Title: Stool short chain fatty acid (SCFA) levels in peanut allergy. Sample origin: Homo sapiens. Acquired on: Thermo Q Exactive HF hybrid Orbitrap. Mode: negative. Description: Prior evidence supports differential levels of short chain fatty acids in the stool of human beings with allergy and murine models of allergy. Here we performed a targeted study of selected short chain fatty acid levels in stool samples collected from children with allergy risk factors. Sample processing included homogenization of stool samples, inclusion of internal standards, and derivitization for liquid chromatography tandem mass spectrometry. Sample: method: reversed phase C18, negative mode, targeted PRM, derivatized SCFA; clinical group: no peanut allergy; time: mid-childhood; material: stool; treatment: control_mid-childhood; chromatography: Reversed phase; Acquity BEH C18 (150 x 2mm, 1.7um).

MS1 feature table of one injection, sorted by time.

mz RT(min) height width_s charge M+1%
186.892 4.66 7.5e3 36 - -
257.847 4.66 7.0e3 5 - -
310.887 4.66 6.2e3 2 - -
242.887 4.67 7.7e3 4 - -
184.025 4.67 6.6e3 2 - -
211.918 4.67 5.8e3 2 - -
239.123 4.67 3.3e4 1 - -
245.161 4.67 1.8e4 1 - -
198.894 4.67 7.5e3 3 - -
253.904 4.67 7.1e3 4 - -
196.852 4.67 6.9e3 3 - -
354.836 4.67 5.7e3 3 - -
369.861 4.68 9.1e3 5 - -
191.019 4.68 8.2e3 3 - -
383.857 4.68 7.2e3 10 - -
359.853 4.68 7.1e3 10 - -
209.929 4.68 6.5e3 2 - -
205.892 4.68 6.0e3 15 - -
252.995 4.68 6.1e3 7 - -
194.057 4.68 5.9e3 2 - -
207.984 4.68 1.4e4 8 - -
223.918 4.68 8.2e3 10 - -
308.875 4.68 7.1e3 2 - -
253.827 4.68 6.7e3 5 - -
372.904 4.69 8.6e3 2 - -
219.008 4.69 7.9e3 4 - -
375.863 4.69 7.6e3 6 - -
301.805 4.69 7.3e3 12 - -
259.882 4.69 7.1e3 3 - -
257.847 4.70 6.3e3 2 - -
254.892 4.70 9.1e3 7 - -
292.069 4.70 7.0e3 3 - -
324.882 4.71 7.3e3 4 - -
228.994 4.71 6.8e3 9 - -
241.914 4.71 6.4e3 4 - -
217.884 4.71 1.7e4 18 - -
181.154 4.71 1.3e4 4 - -
180.923 4.71 9.4e3 34 - -
214.859 4.71 7.8e3 11 - -
161.045 4.71 7.1e3 8 - -
179.892 4.71 7.1e3 3 - -
287.089 4.71 6.0e3 2 - -
276.922 4.71 5.8e3 4 - -
191.931 4.71 7.0e3 5 - -
327.844 4.71 7.0e3 6 - -
333.930 4.71 5.9e3 2 - -
317.007 4.72 6.1e3 5 - -
214.048 4.72 6.5e3 3 - -
205.787 4.72 6.3e3 3 - -
297.846 4.73 5.8e3 7 - -
185.081 4.73 5.6e3 4 - -
259.897 4.74 1.1e4 69 - -
427.148 4.74 1.0e4 4 - -
211.055 4.74 7.7e3 3 - -
256.822 4.74 6.2e3 6 - -
353.857 4.74 1.2e4 8 - -
308.875 4.74 7.2e3 4 - -
200.919 4.74 6.8e3 6 - -
259.934 4.74 6.2e3 5 - -
207.783 4.74 5.6e3 3 - -
170.943 4.75 3.3e4 2 - -
173.944 4.75 9.0e3 26 - -
329.937 4.75 7.3e3 3 - -
221.004 4.75 6.4e3 8 - -
211.918 4.75 6.3e3 4 - -
259.910 4.75 6.0e3 5 - -
200.933 4.76 5.8e3 3 - -
191.019 4.77 8.6e3 4 - -
197.076 4.77 6.6e3 2 - -
249.942 4.77 7.4e3 7 - -
173.829 4.78 3.3e4 83 - -
342.844 4.78 8.1e3 26 - -
220.988 4.78 6.2e3 3 - -
252.995 4.78 5.8e3 5 - -
196.941 4.78 8.7e3 57 - -
253.827 4.78 6.1e3 3 - -
369.861 4.78 5.9e3 5 - -
416.847 4.78 5.7e3 3 - -
224.068 4.79 2.1e4 5 - -
207.984 4.79 1.4e4 3 - -
418.846 4.79 8.7e3 13 - -
174.997 4.79 8.2e3 5 - -
219.008 4.79 7.5e3 20 - -
228.903 4.79 6.0e3 3 - -
333.930 4.79 5.7e3 3 - -
228.964 4.79 7.2e3 22 - -
231.871 4.80 8.3e3 30 - -
327.860 4.80 7.2e3 21 - -
161.045 4.80 7.2e3 8 - -
208.825 4.80 6.1e3 4 - -
257.006 4.80 5.9e3 2 - -
257.847 4.80 5.7e3 4 - -
254.892 4.80 5.7e3 3 - -
353.857 4.81 9.8e3 3 - -
174.828 4.81 9.3e3 14 - -
446.767 4.81 7.9e3 23 - -
298.940 4.81 7.5e3 17 - -
230.914 4.81 6.3e3 3 - -
324.883 4.81 5.7e3 2 - -
191.019 4.81 8.0e3 3 - -
